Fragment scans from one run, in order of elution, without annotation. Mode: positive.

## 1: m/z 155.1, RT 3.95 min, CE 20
m/z: 67.0 70.1 82.1 100.1 109.1 110.1 111.1 128.1 129.1 155.1
RA: 97 196 295 327 999 69 37 685 32 33

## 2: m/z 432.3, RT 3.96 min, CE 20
m/z: 76.0 119.1 135.1 229.1 339.3 414.3 415.2 415.3 416.3 432.3
RA: 176 637 159 229 319 999 264 277 246 198

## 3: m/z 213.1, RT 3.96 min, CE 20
m/z: 93.1 107.1 117.1 131.1 149.1 152.1 170.1 177.1 185.1
RA: 504 633 592 564 615 999 529 984 530

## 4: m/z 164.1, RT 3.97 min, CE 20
m/z: 100.1
RA: 999

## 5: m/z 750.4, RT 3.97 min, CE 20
m/z: 89.1 103.1 133.1 147.1 159.1 177.1 191.1 301.1 302.1 750.4
RA: 458 208 311 189 103 147 116 999 168 154

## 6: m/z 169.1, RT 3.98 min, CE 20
m/z: 123.1 142.1 169.1
RA: 999 443 381

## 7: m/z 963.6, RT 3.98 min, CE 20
m/z: 414.3 415.3 432.3 433.3 448.3 450.3 451.3 516.3 883.7 963.6
RA: 205 79 355 88 59 999 248 120 136 173

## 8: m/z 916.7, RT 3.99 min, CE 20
m/z: 414.3 432.3 450.3 451.3 467.4 468.4 471.2 899.6 900.6 901.6
RA: 105 182 999 338 146 90 256 409 253 86

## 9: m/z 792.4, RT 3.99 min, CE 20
m/z: 87.1 89.1 101.1 101.1 103.1 115.1 133.1 147.1 177.1 191.1
RA: 318 999 265 277 529 243 804 405 238 267

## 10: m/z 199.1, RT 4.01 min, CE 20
m/z: 79.1 93.1 135.1 163.1
RA: 485 999 746 485

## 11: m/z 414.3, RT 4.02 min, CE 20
m/z: 76.0 103.0 119.1 181.1 323.3 414.3
RA: 605 245 357 872 260 999

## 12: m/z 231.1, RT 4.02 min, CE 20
m/z: 93.1 110.1 117.1 135.1 152.1 153.1 163.1 177.1 181.1 199.1
RA: 904 427 474 999 732 393 517 491 385 909

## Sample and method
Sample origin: Homo sapiens
Acquired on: Bruker Impact II QqTOF
Study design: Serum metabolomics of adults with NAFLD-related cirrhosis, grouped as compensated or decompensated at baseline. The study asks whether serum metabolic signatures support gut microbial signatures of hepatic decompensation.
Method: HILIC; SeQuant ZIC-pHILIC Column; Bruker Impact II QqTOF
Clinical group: compensated NAFLD-related cirrhosis
Material: serum
Sample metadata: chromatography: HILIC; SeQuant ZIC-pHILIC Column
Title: Cirrhosis-related metabolomics study
Accession: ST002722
